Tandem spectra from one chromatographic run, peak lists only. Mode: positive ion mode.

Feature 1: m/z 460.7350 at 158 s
460.732 <360>;
451.726 <318>;
429.238 <80>;
389.216 <95>;
378.696 <64>;
378.194 <64>;
369.692 <89>;
369.183 <81>;
363.686 <93>;
355.210 <78>;
329.659 <123>;
320.665 <80>;
272.157 <76>;
264.135 <250>;
263.139 <1000>;
217.128 <64>;
188.101 <87>;
120.078 <85>

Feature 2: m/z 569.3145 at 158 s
569.316 <1000>;
567.234 <178>;
534.751 <106>;
534.329 <120>;
496.873 <103>;
476.773 <96>;
470.762 <168>;
450.888 <116>;
394.441 <127>;
236.992 <123>;
230.115 <99>;
226.111 <116>;
214.120 <96>;
197.131 <116>;
190.092 <96>;
190.057 <106>;
143.085 <168>;
87.042 <99>

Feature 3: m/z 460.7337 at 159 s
460.734 <118>;
451.746 <81>;
439.240 <85>;
405.023 <75>;
378.195 <71>;
373.101 <100>;
369.687 <161>;
369.188 <108>;
355.698 <154>;
349.193 <73>;
314.666 <69>;
263.139 <1000>;
262.973 <100>;
254.159 <77>;
251.053 <75>;
250.940 <69>;
171.074 <73>;
150.062 <69>

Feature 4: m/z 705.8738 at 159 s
646.023 <123>;
645.357 <45>;
645.021 <266>;
644.960 <50>;
644.012 <1000>;
630.003 <42>;
620.884 <51>;
594.645 <51>;
582.912 <67>;
561.675 <45>;
556.065 <72>;
553.198 <41>;
495.711 <42>;
419.725 <45>;
411.089 <49>;
300.208 <47>;
283.153 <45>;
167.083 <42>

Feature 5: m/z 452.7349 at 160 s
452.734 <91>;
442.693 <147>;
408.229 <226>;
357.210 <91>;
355.185 <163>;
350.167 <204>;
347.199 <113>;
330.843 <103>;
322.173 <168>;
321.671 <166>;
302.152 <130>;
264.142 <178>;
263.140 <1000>;
242.026 <89>;
239.086 <151>;
217.129 <144>;
140.079 <103>;
120.077 <125>

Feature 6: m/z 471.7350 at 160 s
468.117 <96>;
462.753 <132>;
457.216 <110>;
448.194 <96>;
435.176 <220>;
408.159 <110>;
384.197 <102>;
383.189 <94>;
341.142 <162>;
340.651 <110>;
324.148 <110>;
296.147 <262>;
279.123 <94>;
246.190 <94>;
245.183 <314>;
201.115 <132>;
132.102 <499>;
86.097 <1000>

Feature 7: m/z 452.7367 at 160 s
452.736 <181>;
443.733 <47>;
443.688 <35>;
408.231 <49>;
371.206 <55>;
370.704 <40>;
370.195 <105>;
361.690 <34>;
361.194 <76>;
356.201 <42>;
350.168 <94>;
332.160 <31>;
321.672 <39>;
313.171 <45>;
264.141 <238>;
263.138 <1000>;
254.162 <45>;
237.134 <65>

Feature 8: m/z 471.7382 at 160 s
465.211 <143>;
456.705 <152>;
454.187 <134>;
374.671 <124>;
369.691 <155>;
349.657 <174>;
324.142 <245>;
316.175 <118>;
296.165 <289>;
270.101 <152>;
263.130 <118>;
245.183 <140>;
186.124 <199>;
181.088 <130>;
169.076 <196>;
141.065 <134>;
132.103 <1000>;
86.097 <705>

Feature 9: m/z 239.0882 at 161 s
239.087 <1000>;
196.994 <46>;
193.079 <56>;
109.099 <62>

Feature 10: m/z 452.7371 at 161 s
443.730 <80>;
429.727 <39>;
408.236 <112>;
371.205 <107>;
370.696 <127>;
370.200 <42>;
361.692 <46>;
361.192 <78>;
350.170 <103>;
347.196 <65>;
321.668 <147>;
312.663 <42>;
264.141 <270>;
263.138 <1000>;
254.160 <72>;
238.120 <39>;
157.104 <70>;
120.078 <57>

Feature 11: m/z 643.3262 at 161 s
643.317 <664>;
640.744 <604>;
621.218 <416>;
611.323 <346>;
558.875 <356>;
547.689 <465>;
521.825 <287>;
511.674 <436>;
505.053 <317>;
482.891 <337>;
473.436 <376>;
402.195 <327>;
384.718 <426>;
382.150 <277>;
292.119 <406>;
173.128 <1000>;
111.074 <287>;
110.070 <307>

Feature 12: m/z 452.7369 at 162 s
452.739 <162>;
448.422 <57>;
443.735 <61>;
389.189 <56>;
371.201 <77>;
370.694 <142>;
370.199 <101>;
361.692 <75>;
361.199 <71>;
350.176 <128>;
312.662 <120>;
264.139 <235>;
263.137 <1000>;
254.159 <61>;
209.135 <73>;
157.099 <79>;
124.089 <57>;
120.081 <63>

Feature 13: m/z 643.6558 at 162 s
603.022 <920>;
599.959 <680>;
590.259 <680>;
580.957 <520>;
575.698 <600>;
529.478 <780>;
528.362 <460>;
508.789 <580>;
502.035 <500>;
384.786 <440>;
372.914 <720>;
270.934 <560>;
246.119 <740>;
228.052 <500>;
211.135 <1000>;
197.128 <740>;
186.120 <740>;
95.085 <440>

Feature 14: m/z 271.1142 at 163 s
271.114 <1000>;
250.943 <47>;
238.908 <84>;
220.254 <102>;
202.998 <108>;
171.001 <66>;
159.019 <97>;
150.936 <66>;
80.949 <213>

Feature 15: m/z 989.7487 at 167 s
989.755 <1000>;
985.558 <191>;
980.972 <141>;
970.776 <125>;
967.841 <106>;
934.805 <150>;
912.968 <137>;
819.679 <166>;
796.740 <106>;
788.738 <106>;
734.862 <116>;
718.163 <131>;
644.011 <175>;
630.387 <106>;
326.152 <147>;
274.880 <116>;
201.013 <109>;
195.032 <109>

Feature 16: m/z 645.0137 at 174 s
645.022 <1000>;
642.344 <174>;
641.425 <126>;
639.949 <102>;
623.289 <114>;
619.812 <102>;
599.776 <144>;
572.801 <120>;
544.022 <150>;
531.044 <120>;
514.699 <126>;
447.940 <114>;
444.802 <198>;
430.292 <323>;
413.272 <102>;
270.963 <132>;
256.133 <150>;
132.985 <108>

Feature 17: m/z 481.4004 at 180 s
481.401 <1000>;
479.289 <46>;
456.947 <32>;
445.091 <30>;
443.170 <44>;
418.807 <34>;
407.434 <30>;
404.990 <35>;
345.114 <52>;
342.264 <126>;
335.117 <38>;
323.066 <47>;
258.100 <33>;
214.053 <39>;
150.132 <39>;
140.141 <105>;
116.083 <35>;
100.994 <53>

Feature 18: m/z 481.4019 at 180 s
481.398 <1000>;
459.016 <57>;
456.379 <51>;
387.088 <59>;
347.084 <79>;
342.231 <45>;
324.832 <73>;
266.906 <91>;
263.013 <79>;
223.074 <49>;
211.083 <71>;
202.104 <79>;
162.960 <71>;
161.136 <57>;
141.146 <107>;
140.145 <81>;
121.027 <57>;
89.059 <55>

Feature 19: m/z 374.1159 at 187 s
374.115 <1000>;
372.285 <46>;
351.094 <59>;
342.135 <103>;
341.136 <61>;
337.994 <65>;
331.916 <44>;
284.877 <59>;
269.127 <59>;
266.805 <50>;
252.803 <73>;
228.044 <65>;
227.053 <75>;
225.040 <46>;
212.986 <69>;
155.021 <61>;
150.055 <50>;
149.068 <226>

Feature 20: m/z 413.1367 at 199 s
413.139 <66>;
398.115 <69>;
347.012 <60>;
321.053 <109>;
316.943 <149>;
311.134 <97>;
279.090 <91>;
266.082 <74>;
264.938 <117>;
262.907 <60>;
257.218 <66>;
254.197 <109>;
234.899 <83>;
175.033 <80>;
145.100 <91>;
143.938 <77>;
142.939 <1000>;
123.043 <117>

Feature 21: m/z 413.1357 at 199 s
379.051 <65>;
377.146 <89>;
374.167 <51>;
352.153 <100>;
343.174 <62>;
331.224 <76>;
319.130 <81>;
310.085 <51>;
305.090 <78>;
276.854 <65>;
272.009 <57>;
254.197 <108>;
208.060 <92>;
195.122 <51>;
144.935 <102>;
142.938 <1000>

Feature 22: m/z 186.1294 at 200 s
186.128 <157>;
181.126 <148>;
165.109 <66>;
164.118 <104>;
164.061 <64>;
163.113 <1000>;
163.071 <44>;
163.003 <51>;
145.106 <445>;
144.990 <78>;
127.090 <216>;
123.973 <72>;
121.067 <38>;
114.955 <55>;
107.060 <70>;
93.036 <72>;
83.071 <64>;
77.006 <70>

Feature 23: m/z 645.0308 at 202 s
546.880 <590>;
544.054 <718>;
522.977 <718>;
515.077 <718>;
488.906 <846>;
458.933 <769>;
439.006 <667>;
412.279 <769>;
400.925 <718>;
380.819 <641>;
367.093 <769>;
359.868 <1000>;
358.281 <692>;
355.266 <974>;
353.116 <974>;
344.868 <641>;
226.952 <718>;
218.937 <667>

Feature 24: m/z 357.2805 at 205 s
357.277 <1000>;
355.235 <105>;
339.076 <195>;
333.104 <153>;
318.172 <137>;
317.251 <111>;
255.015 <121>;
249.180 <121>;
246.078 <116>;
220.938 <179>;
216.183 <163>;
195.141 <179>;
181.123 <189>;
161.132 <211>;
151.106 <121>;
125.019 <189>;
123.116 <558>

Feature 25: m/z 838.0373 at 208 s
794.811 <113>;
794.058 <128>;
656.318 <116>;
441.242 <201>;
427.276 <186>;
343.207 <1000>;
328.218 <137>;
310.985 <113>;
272.162 <149>;
249.123 <192>;
240.092 <113>;
228.128 <116>;
217.135 <323>;
215.139 <326>;
201.123 <122>;
187.144 <247>;
120.084 <262>;
101.071 <125>

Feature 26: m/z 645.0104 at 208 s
645.019 <952>;
621.847 <548>;
540.210 <905>;
533.266 <548>;
524.897 <1000>;
519.094 <952>;
469.293 <595>;
465.778 <571>;
431.312 <619>;
429.012 <690>;
426.891 <643>;
413.273 <690>;
410.961 <595>;
377.295 <524>;
331.676 <762>;
216.924 <524>;
169.098 <810>;
135.113 <1000>

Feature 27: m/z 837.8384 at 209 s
834.229 <112>;
696.354 <137>;
604.328 <118>;
428.297 <123>;
376.199 <167>;
344.210 <395>;
343.206 <1000>;
329.225 <129>;
328.209 <181>;
292.133 <145>;
272.169 <332>;
257.121 <205>;
255.146 <203>;
245.123 <156>;
233.166 <126>;
217.135 <156>;
215.136 <367>;
187.147 <184>

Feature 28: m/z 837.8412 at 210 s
837.840 <301>;
820.674 <108>;
796.608 <120>;
751.679 <110>;
545.302 <118>;
477.306 <105>;
465.760 <120>;
448.311 <105>;
344.212 <150>;
343.206 <1000>;
328.225 <231>;
272.181 <138>;
247.140 <158>;
240.127 <120>;
239.116 <150>;
217.132 <193>;
215.138 <311>;
187.148 <168>

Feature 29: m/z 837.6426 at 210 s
837.631 <135>;
834.835 <124>;
652.358 <146>;
489.266 <118>;
472.262 <115>;
467.193 <110>;
393.210 <118>;
379.268 <141>;
344.202 <231>;
343.207 <1000>;
329.224 <110>;
328.220 <403>;
326.241 <158>;
245.125 <115>;
215.139 <375>;
203.111 <172>;
187.144 <304>;
163.037 <127>

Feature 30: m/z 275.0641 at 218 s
275.064 <1000>;
192.900 <23>;
187.113 <27>;
185.094 <25>;
134.979 <33>

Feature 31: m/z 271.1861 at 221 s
271.186 <496>;
256.263 <1000>;
253.180 <198>;
240.121 <229>;
231.099 <130>;
210.015 <237>;
202.041 <191>;
194.085 <275>;
156.978 <191>;
136.059 <130>;
131.083 <214>;
128.058 <298>;
83.019 <183>

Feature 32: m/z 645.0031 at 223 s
614.977 <651>;
603.065 <698>;
583.082 <1000>;
565.688 <582>;
557.989 <605>;
542.814 <721>;
530.860 <582>;
468.312 <954>;
454.771 <837>;
443.111 <651>;
442.082 <698>;
351.023 <745>;
309.074 <721>;
275.067 <791>;
265.087 <535>;
254.823 <931>;
232.840 <675>;
83.023 <582>

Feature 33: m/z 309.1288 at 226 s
309.129 <1000>;
307.183 <106>;
284.200 <89>;
247.007 <80>;
201.078 <129>;
160.117 <60>;
139.008 <86>

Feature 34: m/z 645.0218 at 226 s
584.828 <850>;
560.896 <875>;
536.074 <1000>;
533.213 <600>;
524.878 <600>;
504.117 <750>;
496.024 <650>;
475.306 <650>;
472.299 <825>;
439.796 <900>;
439.037 <600>;
404.087 <775>;
377.223 <650>;
339.800 <700>;
270.979 <650>;
252.935 <725>;
223.101 <725>;
208.058 <875>

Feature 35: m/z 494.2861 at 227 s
494.286 <1000>;
479.301 <78>;
467.273 <46>;
448.279 <65>;
446.752 <44>;
441.456 <46>;
426.926 <53>;
423.119 <41>;
395.064 <76>;
375.956 <60>;
322.258 <62>;
269.048 <60>;
268.942 <111>;
262.920 <65>;
242.089 <65>;
233.108 <53>;
226.900 <67>;
217.031 <106>

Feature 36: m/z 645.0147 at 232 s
645.015 <1000>;
640.743 <174>;
639.762 <284>;
589.134 <174>;
588.914 <174>;
583.189 <200>;
577.867 <329>;
553.152 <194>;
553.016 <213>;
544.899 <252>;
527.888 <200>;
516.715 <174>;
486.787 <219>;
442.933 <213>;
432.947 <194>;
374.917 <219>;
358.990 <168>;
296.165 <181>

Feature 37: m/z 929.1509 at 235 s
907.216 <211>;
886.148 <83>;
670.806 <75>;
659.321 <99>;
645.205 <83>;
645.031 <94>;
644.012 <492>;
632.885 <80>;
519.650 <88>;
511.873 <78>;
474.988 <96>;
410.095 <75>;
408.918 <72>;
406.766 <104>;
349.144 <75>;
309.130 <134>;
308.125 <1000>;
136.072 <78>

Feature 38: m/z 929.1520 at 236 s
875.266 <79>;
872.164 <89>;
851.741 <79>;
847.431 <79>;
839.605 <92>;
838.953 <84>;
816.898 <99>;
778.102 <104>;
750.705 <102>;
733.038 <84>;
646.036 <92>;
644.005 <436>;
629.028 <104>;
537.117 <92>;
326.135 <131>;
308.124 <1000>;
231.102 <97>;
173.042 <89>

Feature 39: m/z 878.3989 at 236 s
818.669 <46>;
817.141 <45>;
773.624 <42>;
729.229 <47>;
595.257 <88>;
594.273 <244>;
593.258 <287>;
591.311 <46>;
584.975 <41>;
540.806 <37>;
487.868 <56>;
327.089 <45>;
326.139 <127>;
310.141 <46>;
309.127 <164>;
308.127 <1000>;
263.160 <42>;
217.143 <50>

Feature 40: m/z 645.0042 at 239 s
645.009 <1000>;
633.340 <487>;
603.102 <487>;
582.969 <395>;
572.996 <526>;
567.190 <421>;
529.112 <395>;
490.205 <355>;
486.919 <408>;
441.318 <421>;
402.081 <368>;
398.067 <408>;
352.920 <355>;
330.803 <448>;
261.267 <487>;
254.934 <448>;
216.914 <368>;
96.920 <421>

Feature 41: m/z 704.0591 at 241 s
700.954 <59>;
662.479 <53>;
645.009 <259>;
644.011 <1000>;
626.688 <53>;
616.942 <72>;
608.014 <74>;
584.958 <55>;
500.993 <76>;
446.268 <55>;
439.197 <76>;
438.197 <51>;
437.192 <135>;
414.880 <53>;
334.173 <68>;
299.132 <53>;
186.074 <51>;
121.060 <55>

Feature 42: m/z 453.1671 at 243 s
453.166 <1000>;
451.278 <40>;
442.186 <86>;
436.181 <62>;
409.199 <42>;
395.181 <34>;
354.210 <44>;
334.913 <78>;
332.976 <74>;
290.791 <52>;
279.008 <38>;
277.174 <84>;
267.157 <88>;
182.965 <42>;
158.987 <64>;
142.081 <72>

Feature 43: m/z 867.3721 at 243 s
863.427 <126>;
845.373 <119>;
793.051 <109>;
560.688 <123>;
558.127 <157>;
523.029 <164>;
518.841 <92>;
455.169 <201>;
454.162 <184>;
453.163 <1000>;
430.823 <85>;
408.766 <96>;
390.995 <96>;
382.917 <102>;
235.158 <99>;
175.980 <109>;
156.073 <102>;
107.073 <130>

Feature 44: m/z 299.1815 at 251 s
299.183 <1000>;
282.270 <24>;
261.179 <20>;
255.121 <19>;
253.177 <103>;
244.138 <27>;
232.918 <23>;
182.095 <32>;
175.120 <19>;
159.122 <21>;
97.099 <16>

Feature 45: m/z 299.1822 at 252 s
299.182 <1000>;
284.917 <38>;
281.204 <40>;
280.224 <50>;
279.238 <35>;
263.196 <72>;
253.181 <111>;
240.050 <48>;
234.773 <67>;
170.077 <54>;
154.922 <38>

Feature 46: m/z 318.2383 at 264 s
318.239 <1000>;
292.725 <101>;
275.920 <89>;
275.134 <157>;
259.123 <65>;
256.262 <50>;
223.165 <74>

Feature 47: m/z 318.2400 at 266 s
318.238 <1000>;
229.130 <101>;
221.043 <70>;
205.086 <63>;
196.862 <61>;
175.104 <54>;
173.121 <89>;
121.100 <61>

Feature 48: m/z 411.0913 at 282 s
411.092 <1000>;
409.204 <31>;
395.271 <20>;
391.194 <64>;
358.274 <33>;
349.308 <30>;
343.198 <56>;
327.273 <21>;
323.235 <51>;
313.269 <39>;
287.161 <34>;
263.201 <44>;
225.055 <31>;
210.030 <43>;
202.876 <35>;
123.114 <39>;
84.041 <29>

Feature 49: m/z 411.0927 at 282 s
411.094 <1000>;
409.250 <77>;
395.315 <77>;
393.256 <61>;
391.182 <52>;
377.322 <116>;
375.318 <73>;
359.262 <66>;
355.233 <52>;
353.301 <57>;
353.147 <59>;
327.266 <57>;
218.919 <59>;
187.798 <113>;
161.024 <79>;
130.171 <54>;
83.025 <84>;
82.942 <73>

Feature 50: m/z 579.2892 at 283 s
577.391 <141>;
577.287 <73>;
573.291 <103>;
559.178 <92>;
543.314 <168>;
541.347 <60>;
483.046 <133>;
478.871 <70>;
433.136 <70>;
412.093 <100>;
341.303 <73>;
333.231 <70>;
302.145 <171>;
301.138 <1000>;
261.181 <70>;
200.122 <79>;
140.974 <95>;
122.941 <108>

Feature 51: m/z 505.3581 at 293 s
503.413 <209>;
503.336 <1000>;
503.275 <214>;
489.363 <359>;
426.345 <155>;
425.356 <253>;
361.244 <180>;
340.247 <165>;
313.224 <170>;
285.188 <155>;
284.189 <233>;
283.190 <306>;
245.148 <316>;
245.121 <170>;
242.978 <185>;
223.158 <189>;
205.161 <151>;
177.156 <155>

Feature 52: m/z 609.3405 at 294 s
609.336 <1000>;
589.371 <76>;
574.345 <121>;
571.174 <76>;
567.307 <82>;
547.492 <79>;
506.129 <151>;
483.309 <76>;
464.218 <79>;
429.296 <97>;
429.261 <85>;
403.194 <118>;
348.289 <91>;
329.814 <106>;
279.228 <85>;
262.921 <97>;
137.055 <79>;
119.086 <88>

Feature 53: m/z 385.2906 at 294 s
385.295 <1000>;
383.314 <103>;
383.277 <81>;
383.231 <63>;
367.327 <119>;
348.304 <103>;
327.201 <69>;
325.126 <116>;
324.327 <113>;
311.159 <75>;
240.239 <78>;
218.846 <78>;
212.922 <97>;
185.161 <154>;
175.037 <94>;
135.138 <78>;
129.028 <103>;
80.947 <119>

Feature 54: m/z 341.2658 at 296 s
341.265 <1000>;
339.280 <42>;
328.204 <53>;
322.280 <24>;
313.182 <36>;
285.078 <28>;
283.260 <70>;
282.185 <57>;
260.085 <45>;
246.876 <30>;
231.208 <30>;
227.198 <36>;
128.086 <42>;
125.023 <49>

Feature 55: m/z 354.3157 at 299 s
354.320 <554>;
332.302 <339>;
331.302 <1000>;
313.291 <179>;
296.287 <143>;
295.279 <145>;
293.982 <94>;
285.256 <122>;
240.101 <94>;
175.134 <115>;
153.155 <94>;
147.069 <89>;
131.081 <89>;
127.092 <99>;
99.063 <97>;
97.048 <120>;
95.017 <130>;
77.005 <145>

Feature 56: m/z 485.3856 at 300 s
482.353 <764>;
467.386 <516>;
431.355 <1000>;
409.349 <527>;
391.283 <387>;
343.310 <387>;
335.265 <463>;
307.255 <463>;
292.235 <484>;
291.877 <570>;
291.235 <527>;
281.250 <796>;
237.187 <473>;
219.101 <452>;
192.143 <484>;
181.160 <387>;
123.118 <463>;
95.083 <409>

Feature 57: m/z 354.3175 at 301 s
354.320 <439>;
337.176 <97>;
332.307 <292>;
331.300 <1000>;
313.292 <436>;
295.274 <141>;
266.218 <113>;
253.294 <97>;
145.103 <107>;
131.090 <116>;
127.093 <169>;
121.069 <122>;
117.071 <163>;
95.085 <201>;
93.041 <110>;
90.045 <100>;
79.022 <85>;
77.008 <182>

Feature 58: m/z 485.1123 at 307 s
485.116 <1000>;
483.347 <104>;
483.252 <110>;
469.305 <104>;
465.349 <113>;
453.261 <107>;
398.388 <101>;
279.228 <149>;
263.237 <166>;
249.147 <99>;
226.167 <101>;
212.916 <101>;
175.120 <107>;
173.122 <138>;
153.127 <231>;
137.132 <101>;
129.090 <96>;
81.068 <110>

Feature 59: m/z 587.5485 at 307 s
587.545 <1000>;
571.256 <99>;
566.162 <96>;
555.370 <107>;
551.320 <86>;
549.355 <89>;
525.285 <99>;
507.281 <154>;
505.312 <89>;
490.358 <91>;
452.197 <104>;
391.177 <89>;
323.169 <89>;
319.188 <130>;
309.279 <89>;
301.111 <148>;
299.140 <91>;
241.077 <96>

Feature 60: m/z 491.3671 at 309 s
491.373 <298>;
489.354 <1000>;
488.348 <201>;
485.262 <104>;
473.371 <157>;
433.284 <133>;
377.266 <125>;
357.274 <180>;
354.241 <97>;
333.241 <112>;
331.266 <123>;
306.257 <144>;
263.158 <94>;
253.184 <99>;
245.157 <89>;
211.091 <130>;
159.112 <97>;
145.100 <107>

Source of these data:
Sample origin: Homo sapiens
MS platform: maXis
Preparation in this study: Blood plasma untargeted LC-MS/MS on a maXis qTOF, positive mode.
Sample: method: LC-MS/MS positive mode maXis; clinical group: before antibiotics; time: 360 min after dosing; treatment: probe drugs (omeprazole, dextromethorphan, caffeine, midazolam); material: blood plasma
Study: INN - Drug Metabolism Blood
Accession: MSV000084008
